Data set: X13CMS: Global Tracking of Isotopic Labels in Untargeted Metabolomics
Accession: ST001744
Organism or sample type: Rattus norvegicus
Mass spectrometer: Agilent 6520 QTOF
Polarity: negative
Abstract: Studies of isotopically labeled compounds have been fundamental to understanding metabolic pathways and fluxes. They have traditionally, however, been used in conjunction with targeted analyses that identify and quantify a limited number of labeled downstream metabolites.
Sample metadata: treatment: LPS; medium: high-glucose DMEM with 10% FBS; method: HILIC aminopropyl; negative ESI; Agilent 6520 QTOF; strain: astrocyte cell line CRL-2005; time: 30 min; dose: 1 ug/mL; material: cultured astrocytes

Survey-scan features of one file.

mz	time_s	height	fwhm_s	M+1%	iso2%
891.520	90	2.7e3	7	62	-
580.332	90	2.6e3	6	-	-
861.375	91	5.7e3	8	51	-
812.398	91	5.5e3	6	47	-
653.525	91	2.5e3	6	47	-
625.496	91	2.3e3	5	-	-
435.283	92	8.8e3	6	-	-
728.387	92	8.5e3	7	48	-
712.390	92	8.1e3	7	52	-
844.394	92	6.5e3	5	-	-
828.396	92	6.1e3	5	54	-
485.064	92	5.5e3	6	-	-
598.270	92	4.9e3	7	-	-
860.390	92	4.7e3	5	-	-
764.385	92	4.3e3	6	-	-
312.289	92	3.5e3	7	-	-
508.276	92	2.9e3	5	-	-
811.375	92	2.6e3	7	-	-
825.384	92	2.4e3	7	-	-
655.540	92	2.2e3	4	-	-
776.409	93	7.2e3	6	-	-
806.417	93	4.8e3	6	-	-
556.260	93	4.5e3	6	-	-
403.063	93	3.7e3	5	-	-
798.371	93	3.4e3	6	-	-
459.330	93	3.1e3	4	-	-
702.361	93	2.6e3	5	-	-
788.420	93	2.4e3	4	-	-
129.089	94	4.1e3	4	-	-
265.178	95	9.5e3	4	-	-
489.346	95	8.6e3	4	-	-
226.179	95	8.1e3	9	-	-
1061.744	95	7.7e3	4	-	-
945.662	96	9.5e3	7	-	-
534.483	96	8.7e3	4	-	-
1003.705	96	8.6e3	4	-	-
339.320	96	7.9e3	5	-	-
389.065	96	7.8e3	8	-	-
350.301	97	1.1e4	6	-	-
743.630	97	7.7e3	5	-	-
495.240	97	6.5e3	7	-	-
829.577	98	9.6e3	6	-	-
392.183	98	8.0e3	6	-	-
357.296	98	7.3e3	5	-	-
36.967	98	6.5e3	10	-	-
692.312	98	5.9e3	6	-	-
359.163	99	8.4e3	7	-	-
315.284	99	7.7e3	7	-	-
239.062	99	7.4e3	6	-	-
178.060	99	6.3e3	4	-	-
439.296	100	9.3e3	4	-	-
361.252	100	6.4e3	5	-	-
99.080	100	5.0e3	5	-	-
787.492	101	1.1e4	4	53	-
497.176	101	9.6e3	6	-	-
746.399	101	8.4e3	10	-	-
130.041	101	7.3e3	8	-	-
370.327	101	6.6e3	6	-	-
551.136	101	5.8e3	5	-	-
166.051	101	3.7e3	7	-	-
448.317	101	3.3e3	7	-	-
845.529	102	1.1e4	5	54	-
127.039	102	9.7e3	7	-	-
433.202	102	8.9e3	6	-	-
669.429	102	8.3e3	6	-	-
445.334	102	6.0e3	8	-	-
849.377	102	5.9e3	4	-	-
697.454	102	5.8e3	6	-	-
492.348	102	5.7e3	4	-	-
411.264	102	5.3e3	4	-	-
294.100	102	5.3e3	12	-	-
189.091	102	4.6e3	6	-	-
56.996	102	3.0e3	8	-	-
334.146	102	2.4e3	7	-	-
843.387	103	1.0e4	7	56	-
237.091	103	8.0e3	6	-	-
489.337	103	7.1e3	6	-	-
132.055	103	5.9e3	8	-	-
159.062	103	5.7e3	7	-	-
153.093	103	4.7e3	9	-	-
231.103	103	4.3e3	7	-	-
349.171	103	3.7e3	8	-	-
261.120	103	3.5e3	5	-	-
366.156	103	2.8e3	8	-	-
384.307	104	7.1e3	8	-	-
448.172	104	5.9e3	4	-	-
372.165	104	4.4e3	8	-	-
361.170	104	4.0e3	8	-	-
325.182	104	3.9e3	6	-	-
169.077	104	3.6e3	7	-	-
815.367	104	3.4e3	4	-	-
271.224	104	3.0e3	5	-	-
79.029	104	2.4e3	5	-	-
271.086	105	9.9e3	10	-	-
148.050	105	6.2e3	6	-	-
465.167	105	6.0e3	6	-	-
121.035	105	5.9e3	12	-	-
225.147	105	4.3e3	8	-	-
337.326	105	3.9e3	8	-	-
386.320	105	3.8e3	4	-	-
782.371	105	3.1e3	8	-	-
278.109	105	2.3e3	6	-	-
114.056	105	2.3e3	7	-	-
108.023	106	6.1e3	5	-	-
65.015	106	5.6e3	6	-	-
221.053	106	5.5e3	12	-	-
766.375	106	4.6e3	10	57	47
211.072	106	4.2e3	6	-	-
215.033	106	4.0e3	10	-	-
286.099	106	3.0e3	7	-	-
396.340	106	2.8e3	8	-	-
777.403	106	2.8e3	5	-	-
994.595	106	2.7e3	8	-	-
142.033	107	9.6e3	4	-	-
133.010	107	9.1e3	5	-	-
159.137	107	8.7e3	5	-	-
401.161	107	7.7e3	4	-	-
99.044	107	7.1e3	9	-	-
93.035	107	6.5e3	7	-	-
181.084	107	5.1e3	6	-	-
750.381	107	4.6e3	9	59	47
734.386	107	4.2e3	8	53	-
57.035	107	3.6e3	10	-	-
253.018	107	3.2e3	9	-	-
382.281	107	3.2e3	8	-	-
731.278	107	2.9e3	5	-	-
107.034	107	2.8e3	6	-	-
793.398	107	2.7e3	6	-	-
184.074	107	2.4e3	8	-	-
728.383	107	2.3e3	7	-	-
134.972	107	2.3e3	4	-	-
894.580	108	1.1e4	4	54	-
892.568	108	8.8e3	4	57	-
896.591	108	7.2e3	4	45	-
128.992	108	6.5e3	4	-	-
129.054	108	6.3e3	8	-	-
199.099	108	6.1e3	5	-	-
143.105	108	6.1e3	11	-	-
864.561	108	4.1e3	4	-	-
140.070	108	4.0e3	6	-	-
129.088	108	3.7e3	15	-	-
211.128	108	3.6e3	9	-	-
84.011	108	2.6e3	6	-	-
840.549	109	8.6e3	5	49	-
111.047	109	8.0e3	4	-	-
113.059	109	7.0e3	10	-	-
87.010	109	4.9e3	23	-	-
143.068	109	4.0e3	4	-	-
203.085	109	3.8e3	7	-	-
850.558	109	2.3e3	5	-	-
117.047	110	9.9e3	5	-	-
87.044	110	6.2e3	53	-	-
830.573	110	3.4e3	4	-	-
116.034	111	7.9e3	5	-	-
307.008	111	5.5e3	4	-	-
832.566	111	4.4e3	5	-	-
201.074	111	3.8e3	6	-	-
814.534	111	2.5e3	4	-	-
111.051	112	6.3e3	5	-	-
804.555	112	6.2e3	4	49	-
100.039	112	5.7e3	10	-	-
40.020	112	3.8e3	4	-	-
447.305	112	3.2e3	6	-	-
137.059	112	7.1e3	5	-	-
788.522	112	6.9e3	11	72	-
117.090	112	6.0e3	6	-	-
115.074	112	5.4e3	24	-	-
251.001	113	9.4e3	5	-	-
750.530	113	9.1e3	8	43	-
602.334	113	8.1e3	5	-	-
918.574	113	7.2e3	4	56	-
776.538	113	6.4e3	10	58	92
120.055	113	6.0e3	9	-	-
494.321	113	5.7e3	6	-	-
608.355	113	5.5e3	4	-	-
566.345	113	5.3e3	8	-	-
180.019	113	5.1e3	6	-	-
944.595	113	4.9e3	6	-	-
946.606	113	4.8e3	4	-	-
407.223	113	4.8e3	7	-	-
844.939	113	4.8e3	4	-	-
1079.674	113	4.6e3	4	-	-
1037.646	113	4.5e3	4	-	-
596.354	113	4.1e3	5	-	-
479.299	113	4.1e3	7	-	-
423.247	113	3.8e3	7	-	-
904.560	113	3.7e3	8	-	-
1287.840	113	3.7e3	5	-	-
654.304	113	3.5e3	11	-	-
930.573	113	3.3e3	5	-	-
932.583	113	3.2e3	6	-	-
735.507	113	3.2e3	8	-	-
164.070	113	3.2e3	7	-	-
421.245	113	3.0e3	5	-	-
174.052	113	2.8e3	10	-	-
369.207	113	2.8e3	13	-	-
376.259	113	2.8e3	13	-	-
823.547	113	2.6e3	8	-	-
742.529	114	1.0e4	10	-	-
618.338	114	1.0e4	8	42	-
